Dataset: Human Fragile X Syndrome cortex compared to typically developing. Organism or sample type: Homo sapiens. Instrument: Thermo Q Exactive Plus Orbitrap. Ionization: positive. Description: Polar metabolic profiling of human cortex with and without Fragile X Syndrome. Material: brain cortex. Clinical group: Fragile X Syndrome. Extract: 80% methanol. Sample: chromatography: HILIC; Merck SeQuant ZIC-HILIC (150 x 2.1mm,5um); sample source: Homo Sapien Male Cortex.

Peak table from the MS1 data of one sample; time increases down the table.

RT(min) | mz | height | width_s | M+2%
1.31 | 160.097 | 4.0e4 | 15 | -
1.31 | 147.076 | 3.2e4 | 19 | -
1.31 | 140.107 | 2.7e4 | 16 | -
1.34 | 226.913 | 2.0e5 | 16 | -
1.34 | 198.080 | 1.5e5 | 7 | -
1.34 | 229.170 | 1.3e5 | 23 | -
1.34 | 173.115 | 1.1e5 | 9 | -
1.34 | 206.025 | 1.0e5 | 16 | -
1.34 | 128.144 | 9.2e4 | 20 | -
1.34 | 176.020 | 9.0e4 | 19 | -
1.34 | 151.061 | 7.3e4 | 20 | -
1.36 | 130.154 | 8.3e4 | 26 | -
1.36 | 389.345 | 3.7e4 | 12 | -
1.39 | 183.186 | 4.2e5 | 25 | -
1.39 | 243.185 | 3.9e5 | 26 | -
1.39 | 444.404 | 2.5e5 | 19 | -
1.39 | 369.084 | 1.3e5 | 15 | -
1.39 | 212.087 | 1.1e5 | 7 | -
1.39 | 74.098 | 7.8e4 | 15 | -
1.39 | 308.091 | 6.6e4 | 16 | -
1.39 | 222.116 | 6.3e4 | 17 | -
1.39 | 167.154 | 5.7e4 | 12 | -
1.39 | 194.154 | 5.1e4 | 17 | -
1.39 | 130.065 | 5.0e4 | 29 | -
1.39 | 409.151 | 3.9e4 | 9 | -
1.39 | 239.248 | 3.9e4 | 16 | -
1.41 | 887.564 | 3.8e5 | 9 | 16
1.41 | 599.503 | 3.8e5 | 9 | -
1.41 | 577.519 | 2.5e5 | 9 | -
1.41 | 812.543 | 2.1e5 | 9 | -
1.41 | 475.297 | 1.8e5 | 9 | -
1.41 | 219.174 | 1.7e5 | 13 | -
1.41 | 625.519 | 1.5e5 | 9 | -
1.41 | 876.559 | 1.3e5 | 7 | -
1.41 | 191.085 | 1.3e5 | 7 | -
1.41 | 702.213 | 1.3e5 | 13 | 52
1.41 | 492.323 | 1.2e5 | 9 | -
1.41 | 445.120 | 1.1e5 | 10 | -
1.41 | 355.069 | 1.1e5 | 13 | -
1.41 | 859.531 | 9.6e4 | 9 | -
1.41 | 651.534 | 9.2e4 | 12 | -
1.41 | 149.045 | 9.0e4 | 9 | -
1.41 | 558.378 | 8.6e4 | 6 | -
1.41 | 810.681 | 8.4e4 | 13 | -
1.41 | 92.949 | 7.3e4 | 9 | -
1.41 | 551.503 | 5.8e4 | 7 | -
1.41 | 808.665 | 5.8e4 | 7 | -
1.41 | 149.074 | 5.7e4 | 15 | -
1.41 | 826.675 | 5.5e4 | 9 | -
1.41 | 828.691 | 3.8e4 | 10 | -
1.43 | 904.590 | 5.7e5 | 9 | 19
1.43 | 502.316 | 4.6e5 | 13 | -
1.43 | 788.543 | 3.4e5 | 10 | -
1.43 | 663.453 | 3.1e5 | 15 | -
1.43 | 371.101 | 3.0e5 | 10 | -
1.43 | 840.574 | 2.9e5 | 10 | 18
1.43 | 762.527 | 2.7e5 | 10 | -
1.43 | 530.347 | 2.3e5 | 9 | -
1.43 | 223.063 | 2.3e5 | 12 | -
1.43 | 628.194 | 1.6e5 | 10 | 47
1.43 | 297.082 | 1.4e5 | 12 | -
1.43 | 605.550 | 1.2e5 | 10 | -
1.43 | 776.232 | 1.1e5 | 13 | -
1.43 | 554.176 | 1.1e5 | 9 | -
1.43 | 814.557 | 1.0e5 | 10 | -
1.43 | 614.441 | 1.0e5 | 6 | -
1.43 | 801.552 | 8.4e4 | 7 | -
1.43 | 583.385 | 7.9e4 | 13 | -
1.43 | 428.355 | 7.9e4 | 13 | -
1.43 | 281.051 | 6.9e4 | 15 | -
1.43 | 463.130 | 6.2e4 | 6 | -
1.43 | 547.520 | 5.9e4 | 9 | -
1.43 | 176.093 | 4.0e4 | 67 | -
1.46 | 372.293 | 3.4e5 | 20 | -
1.46 | 353.196 | 1.1e5 | 30 | -
1.46 | 706.538 | 8.6e4 | 13 | -
1.46 | 768.553 | 8.3e4 | 13 | -
1.46 | 684.415 | 8.1e4 | 10 | -
1.46 | 337.201 | 7.5e4 | 17 | -
1.46 | 680.479 | 6.9e4 | 13 | -
1.46 | 501.285 | 5.2e4 | 6 | -
1.48 | 692.919 | 2.0e5 | 12 | -
1.48 | 782.569 | 1.8e5 | 12 | 26
1.48 | 732.556 | 1.6e5 | 12 | -
1.48 | 707.435 | 8.9e4 | 14 | -
1.48 | 752.558 | 8.2e4 | 13 | -
1.48 | 776.556 | 5.6e4 | 10 | -
1.51 | 734.569 | 5.1e5 | 22 | 14
1.51 | 787.960 | 4.4e5 | 10 | -
1.51 | 703.574 | 3.0e5 | 14 | -
1.51 | 736.926 | 2.5e5 | 9 | -
1.51 | 890.656 | 2.2e5 | 14 | -
1.51 | 699.245 | 1.8e5 | 12 | -
1.51 | 729.587 | 1.7e5 | 12 | -
1.51 | 764.939 | 1.4e5 | 9 | -
1.51 | 810.601 | 1.1e5 | 14 | -
1.51 | 778.956 | 8.1e4 | 12 | -
1.51 | 632.401 | 7.1e4 | 13 | -
1.51 | 745.250 | 6.9e4 | 12 | -
1.51 | 376.259 | 6.8e4 | 14 | -
1.51 | 786.600 | 6.4e4 | 10 | -
1.51 | 793.558 | 6.3e4 | 6 | -
1.51 | 610.184 | 5.8e4 | 17 | -
1.51 | 312.326 | 5.6e4 | 14 | -
1.51 | 925.269 | 4.1e4 | 9 | -
1.51 | 536.165 | 3.9e4 | 17 | -
1.53 | 204.087 | 5.3e5 | 23 | -
1.53 | 683.913 | 1.0e5 | 13 | -
1.53 | 940.999 | 6.8e4 | 10 | -
1.53 | 981.339 | 6.6e4 | 10 | -
1.53 | 758.569 | 6.5e4 | 16 | -
1.53 | 81.289 | 6.3e4 | 13 | -
1.53 | 769.557 | 5.4e4 | 9 | -
1.53 | 954.514 | 5.4e4 | 12 | -
1.53 | 850.250 | 4.8e4 | 14 | -
1.56 | 358.368 | 6.3e5 | 33 | -
1.56 | 138.055 | 3.7e5 | 23 | -
1.56 | 706.935 | 1.6e5 | 10 | -
1.56 | 838.466 | 1.5e5 | 4 | -
1.56 | 511.303 | 1.3e5 | 20 | -
1.56 | 759.636 | 1.3e5 | 33 | -
1.56 | 852.482 | 1.1e5 | 13 | -
1.56 | 493.292 | 1.1e5 | 16 | -
1.56 | 592.324 | 8.5e4 | 16 | -
1.56 | 819.287 | 7.8e4 | 14 | -
1.56 | 401.341 | 6.5e4 | 10 | -
1.56 | 334.113 | 4.9e4 | 9 | -
1.56 | 298.310 | 4.0e4 | 9 | -
1.58 | 339.289 | 5.7e5 | 22 | -
1.58 | 144.066 | 2.5e5 | 20 | -
1.58 | 360.256 | 1.7e5 | 14 | -
1.58 | 344.262 | 1.4e5 | 20 | -
1.58 | 872.645 | 1.0e5 | 20 | -
1.58 | 788.615 | 9.6e4 | 27 | -
1.58 | 336.326 | 9.3e4 | 20 | -
1.58 | 393.286 | 8.0e4 | 20 | -
1.58 | 568.566 | 6.9e4 | 9 | -
1.60 | 73.026 | 6.4e5 | 10 | -
1.60 | 576.571 | 4.7e5 | 19 | -
1.60 | 454.155 | 4.2e5 | 13 | -
1.60 | 728.603 | 3.5e5 | 20 | -
1.60 | 313.273 | 2.8e5 | 26 | -
1.60 | 710.592 | 2.5e5 | 20 | -
1.60 | 756.634 | 2.1e5 | 20 | -
1.60 | 738.624 | 1.7e5 | 23 | -
1.60 | 73.137 | 1.6e5 | 9 | -
1.60 | 197.044 | 1.5e5 | 19 | -
1.60 | 73.025 | 1.3e5 | 10 | -
1.60 | 512.197 | 8.7e4 | 9 | -
1.60 | 196.060 | 8.6e4 | 14 | -
1.60 | 179.034 | 7.8e4 | 10 | -
1.60 | 337.274 | 7.0e4 | 16 | -
1.60 | 108.045 | 5.4e4 | 6 | -
1.60 | 955.014 | 5.4e4 | 10 | -
1.63 | 566.550 | 3.9e5 | 19 | -
1.63 | 186.076 | 3.5e5 | 23 | -
1.63 | 594.582 | 3.3e5 | 14 | 15
1.63 | 256.081 | 1.9e5 | 16 | -
1.63 | 918.687 | 9.6e4 | 20 | -
1.63 | 288.199 | 8.2e4 | 12 | -
1.63 | 167.034 | 8.0e4 | 14 | -
1.63 | 467.277 | 7.5e4 | 13 | -
1.63 | 546.524 | 4.9e4 | 13 | -
1.63 | 178.050 | 4.4e4 | 6 | -
1.65 | 526.314 | 5.3e5 | 26 | -
1.65 | 570.282 | 4.9e5 | 23 | -
1.65 | 860.314 | 1.9e5 | 9 | -
1.65 | 466.329 | 1.5e5 | 27 | -
1.65 | 286.237 | 1.3e5 | 22 | -
1.65 | 303.231 | 1.0e5 | 14 | -
1.65 | 385.273 | 1.0e5 | 19 | -
1.65 | 344.279 | 1.0e5 | 16 | -
1.65 | 281.247 | 9.5e4 | 19 | -
1.65 | 918.484 | 8.9e4 | 7 | -
1.65 | 311.258 | 8.7e4 | 20 | -
1.65 | 948.025 | 8.6e4 | 13 | -
1.65 | 928.503 | 8.5e4 | 7 | -
1.65 | 215.055 | 6.8e4 | 10 | -
1.65 | 232.082 | 6.4e4 | 7 | -
1.65 | 102.165 | 6.3e4 | 9 | -
1.68 | 601.334 | 5.9e5 | 29 | 9
1.68 | 502.293 | 2.6e5 | 23 | -
1.68 | 526.293 | 2.4e5 | 25 | -
1.68 | 924.501 | 1.2e5 | 16 | -
1.68 | 214.071 | 8.8e4 | 12 | -
1.68 | 271.227 | 8.2e4 | 14 | -
1.68 | 572.298 | 7.0e4 | 16 | -
1.68 | 565.313 | 7.0e4 | 20 | -
1.68 | 294.206 | 6.8e4 | 12 | -
1.68 | 98.060 | 6.7e4 | 14 | -
1.68 | 102.221 | 6.5e4 | 9 | -
1.68 | 464.313 | 6.2e4 | 17 | -
1.68 | 103.723 | 5.6e4 | 9 | -
1.68 | 363.289 | 5.5e4 | 16 | -
1.68 | 911.490 | 5.5e4 | 10 | -
1.68 | 900.676 | 5.1e4 | 10 | -
1.68 | 942.520 | 4.9e4 | 10 | -
1.70 | 480.308 | 2.2e5 | 23 | -
1.70 | 299.162 | 1.7e5 | 12 | -
1.70 | 126.055 | 1.6e5 | 25 | -
1.70 | 453.368 | 1.3e5 | 17 | -
1.70 | 260.168 | 1.2e5 | 12 | -
1.70 | 325.215 | 1.2e5 | 14 | -
1.70 | 910.487 | 1.1e5 | 9 | -
1.70 | 168.066 | 9.1e4 | 16 | -
1.70 | 263.200 | 8.5e4 | 9 | -
1.70 | 282.279 | 5.5e4 | 14 | -
1.72 | 482.324 | 5.3e5 | 29 | -
1.72 | 301.216 | 4.3e5 | 17 | -
1.72 | 284.295 | 2.4e5 | 20 | -
1.72 | 571.286 | 1.7e5 | 22 | -
1.72 | 621.303 | 1.4e5 | 26 | -
1.72 | 253.216 | 1.1e5 | 22 | -
1.72 | 277.216 | 1.0e5 | 20 | -
1.72 | 343.227 | 8.1e4 | 16 | -
1.72 | 546.282 | 7.0e4 | 14 | -
1.72 | 299.258 | 6.3e4 | 12 | -
1.72 | 713.343 | 6.0e4 | 13 | -
1.75 | 279.093 | 5.5e5 | 9 | -
1.75 | 341.305 | 4.0e5 | 27 | -
1.75 | 524.298 | 4.0e5 | 23 | -
1.75 | 361.273 | 3.5e5 | 23 | -
1.75 | 555.293 | 3.0e5 | 20 | -
1.75 | 279.232 | 2.7e5 | 16 | -
1.75 | 266.138 | 2.5e5 | 20 | -
1.75 | 297.242 | 1.7e5 | 19 | -
1.75 | 603.293 | 1.6e5 | 22 | -
1.75 | 573.303 | 1.5e5 | 23 | -
1.75 | 386.253 | 1.4e5 | 13 | -
1.75 | 269.211 | 1.4e5 | 22 | -
1.75 | 221.117 | 1.4e5 | 25 | -
1.75 | 341.211 | 1.4e5 | 19 | -
1.75 | 284.961 | 1.3e5 | 17 | -
1.75 | 370.258 | 1.3e5 | 14 | -
1.75 | 233.190 | 1.3e5 | 20 | -
1.75 | 416.316 | 1.2e5 | 13 | -
1.75 | 438.297 | 1.0e5 | 17 | -
1.75 | 503.296 | 8.5e4 | 22 | -
1.75 | 581.308 | 7.9e4 | 17 | -
1.75 | 267.195 | 7.5e4 | 14 | -
1.75 | 159.075 | 7.4e4 | 7 | -
1.77 | 544.340 | 4.8e5 | 27 | -
1.77 | 290.142 | 4.2e5 | 10 | -
1.77 | 167.070 | 4.1e5 | 17 | -
1.77 | 454.293 | 4.0e5 | 23 | -
1.77 | 232.136 | 3.8e5 | 12 | -
1.77 | 317.211 | 3.2e5 | 25 | -
1.77 | 292.202 | 2.7e5 | 16 | -
1.77 | 319.226 | 2.4e5 | 19 | -
1.77 | 85.077 | 1.7e5 | 7 | -
1.77 | 320.131 | 1.7e5 | 16 | -
1.77 | 171.138 | 1.6e5 | 23 | -
1.77 | 244.137 | 1.6e5 | 13 | -
1.77 | 286.958 | 1.4e5 | 16 | -
1.77 | 520.340 | 1.3e5 | 25 | -
1.77 | 299.200 | 1.2e5 | 22 | -
1.77 | 482.295 | 1.2e5 | 13 | -
1.77 | 359.221 | 1.0e5 | 19 | -
1.77 | 574.313 | 9.7e4 | 26 | -
1.77 | 176.020 | 8.6e4 | 7 | -
1.77 | 248.128 | 8.6e4 | 19 | -
1.77 | 409.271 | 8.5e4 | 6 | -
1.77 | 336.225 | 8.4e4 | 17 | -
1.77 | 481.312 | 7.8e4 | 13 | -
1.77 | 274.147 | 7.7e4 | 13 | -
1.77 | 265.180 | 7.5e4 | 13 | -
1.77 | 335.185 | 7.5e4 | 13 | -
1.77 | 537.366 | 7.2e4 | 16 | -
1.77 | 375.216 | 6.7e4 | 7 | -
1.77 | 288.180 | 6.6e4 | 9 | -
1.77 | 269.174 | 6.2e4 | 7 | -
1.77 | 72.045 | 6.0e4 | 10 | -
1.80 | 246.116 | 4.3e5 | 10 | -
1.80 | 219.138 | 2.7e5 | 17 | -
1.80 | 330.336 | 2.4e5 | 30 | -
1.80 | 237.148 | 2.0e5 | 14 | -
1.80 | 320.207 | 1.3e5 | 14 | -
1.80 | 140.011 | 1.2e5 | 13 | -
1.80 | 509.155 | 1.1e5 | 10 | -
1.80 | 309.227 | 1.1e5 | 14 | -
1.80 | 221.153 | 1.1e5 | 14 | -
1.80 | 244.227 | 1.0e5 | 16 | -
1.80 | 267.159 | 9.7e4 | 16 | -
1.80 | 510.355 | 9.7e4 | 23 | -
1.80 | 240.105 | 9.7e4 | 9 | -
1.80 | 231.138 | 8.8e4 | 16 | -
1.80 | 85.065 | 8.5e4 | 16 | -
1.80 | 117.070 | 8.4e4 | 20 | -
1.80 | 302.196 | 7.0e4 | 6 | -
1.82 | 258.116 | 5.6e5 | 16 | -
1.82 | 184.073 | 3.9e5 | 30 | -
1.82 | 272.185 | 3.7e5 | 12 | -
1.82 | 218.121 | 3.7e5 | 9 | -
1.82 | 464.283 | 3.3e5 | 16 | -
1.82 | 127.016 | 3.1e5 | 17 | -
1.82 | 133.101 | 1.9e5 | 23 | -
1.82 | 351.216 | 1.8e5 | 22 | -
1.82 | 254.211 | 1.8e5 | 10 | -
1.82 | 205.159 | 1.6e5 | 22 | -
1.82 | 262.147 | 1.5e5 | 14 | -
1.82 | 99.081 | 1.5e5 | 19 | -
1.82 | 295.226 | 1.5e5 | 25 | -
1.82 | 127.076 | 1.4e5 | 22 | -
1.82 | 171.102 | 1.4e5 | 16 | -
1.82 | 147.117 | 1.4e5 | 19 | -
1.82 | 272.222 | 1.4e5 | 13 | -
1.82 | 271.154 | 1.3e5 | 20 | -
1.82 | 189.127 | 1.3e5 | 14 | -
1.82 | 161.132 | 1.1e5 | 25 | -
1.82 | 169.122 | 1.1e5 | 17 | -
1.82 | 167.143 | 1.1e5 | 12 | -
1.82 | 239.128 | 9.8e4 | 17 | -
1.82 | 568.340 | 9.7e4 | 25 | -
1.82 | 163.075 | 9.5e4 | 29 | -
1.82 | 159.117 | 9.1e4 | 19 | -
1.82 | 251.200 | 9.1e4 | 20 | -
1.82 | 357.206 | 9.0e4 | 17 | -
1.82 | 249.148 | 8.5e4 | 20 | -
1.82 | 177.091 | 8.4e4 | 25 | -
1.82 | 233.153 | 7.0e4 | 17 | -
1.82 | 230.248 | 6.9e4 | 16 | -
1.84 | 251.128 | 4.2e5 | 9 | -
1.84 | 225.148 | 2.5e5 | 13 | -
1.84 | 149.096 | 2.4e5 | 22 | -
1.84 | 193.122 | 2.2e5 | 22 | -
1.84 | 203.143 | 1.6e5 | 19 | -
1.84 | 469.312 | 1.5e5 | 17 | -
1.84 | 197.154 | 1.5e5 | 14 | -
1.84 | 149.133 | 1.3e5 | 20 | -
1.84 | 500.304 | 1.2e5 | 12 | -
1.84 | 213.149 | 1.2e5 | 14 | -
1.84 | 151.148 | 1.2e5 | 12 | -
1.84 | 179.143 | 1.1e5 | 19 | -
1.84 | 342.248 | 1.1e5 | 10 | -
1.84 | 274.165 | 1.0e5 | 13 | -
1.84 | 455.296 | 1.0e5 | 23 | -
1.84 | 196.105 | 9.1e4 | 12 | -
1.84 | 262.165 | 9.0e4 | 10 | -
1.84 | 251.164 | 9.0e4 | 22 | -
1.84 | 517.330 | 8.5e4 | 7 | -
1.84 | 372.259 | 8.4e4 | 9 | -
1.87 | 233.117 | 5.3e5 | 12 | -
1.87 | 232.100 | 4.5e5 | 12 | -
1.87 | 179.107 | 4.3e5 | 16 | -
1.87 | 177.127 | 4.3e5 | 17 | -
1.87 | 195.138 | 4.0e5 | 14 | -
1.87 | 235.133 | 3.9e5 | 16 | -
1.87 | 260.131 | 3.8e5 | 13 | -
1.87 | 335.221 | 3.5e5 | 22 | -
1.87 | 111.081 | 3.5e5 | 17 | -
1.87 | 175.112 | 2.8e5 | 16 | -
1.87 | 217.122 | 2.6e5 | 16 | -
1.87 | 123.117 | 2.2e5 | 16 | -
1.87 | 153.091 | 2.1e5 | 20 | -
1.87 | 217.107 | 2.0e5 | 14 | -
1.87 | 147.080 | 2.0e5 | 22 | -
1.87 | 408.162 | 1.9e5 | 10 | -
1.87 | 151.112 | 1.9e5 | 20 | -
1.87 | 262.111 | 1.8e5 | 10 | -
1.87 | 167.107 | 1.6e5 | 23 | -
1.87 | 316.103 | 1.6e5 | 16 | -
1.87 | 276.126 | 1.3e5 | 22 | -
1.87 | 121.065 | 1.2e5 | 25 | -
1.87 | 240.196 | 1.2e5 | 7 | -
1.87 | 242.121 | 1.1e5 | 10 | -
1.87 | 253.143 | 9.9e4 | 12 | -
1.87 | 193.159 | 9.7e4 | 13 | -
1.87 | 157.086 | 9.0e4 | 12 | -
1.87 | 215.143 | 8.0e4 | 16 | -
1.87 | 243.123 | 7.8e4 | 7 | -
1.87 | 183.138 | 7.6e4 | 6 | -
1.87 | 79.055 | 7.6e4 | 10 | -
1.87 | 207.123 | 7.1e4 | 22 | -
1.89 | 132.012 | 4.8e5 | 20 | -
1.89 | 121.101 | 4.1e5 | 17 | -
1.89 | 139.112 | 4.0e5 | 16 | -
1.89 | 115.076 | 3.8e5 | 14 | -
1.89 | 109.101 | 3.5e5 | 20 | -
1.89 | 149.060 | 3.2e5 | 14 | -
1.89 | 99.044 | 2.7e5 | 14 | -
1.89 | 122.027 | 2.5e5 | 22 | -
1.89 | 187.079 | 2.5e5 | 7 | -
1.89 | 228.196 | 2.4e5 | 19 | -
1.89 | 181.122 | 2.3e5 | 14 | -
1.89 | 109.065 | 2.2e5 | 20 | -
1.89 | 105.070 | 2.1e5 | 23 | -
1.89 | 216.196 | 2.0e5 | 12 | -
1.89 | 223.133 | 1.8e5 | 14 | -
1.89 | 336.201 | 1.6e5 | 13 | -
1.89 | 172.170 | 1.5e5 | 19 | -
1.89 | 93.070 | 1.3e5 | 22 | -
1.89 | 316.265 | 1.2e5 | 13 | -
1.89 | 203.107 | 1.1e5 | 17 | -
1.89 | 214.180 | 1.1e5 | 22 | -
1.89 | 553.384 | 1.1e5 | 7 | -
1.89 | 165.127 | 1.1e5 | 17 | -
1.89 | 337.237 | 1.1e5 | 17 | -
1.89 | 223.169 | 1.1e5 | 16 | -
1.89 | 278.160 | 1.0e5 | 6 | -
1.89 | 95.050 | 1.0e5 | 30 | -
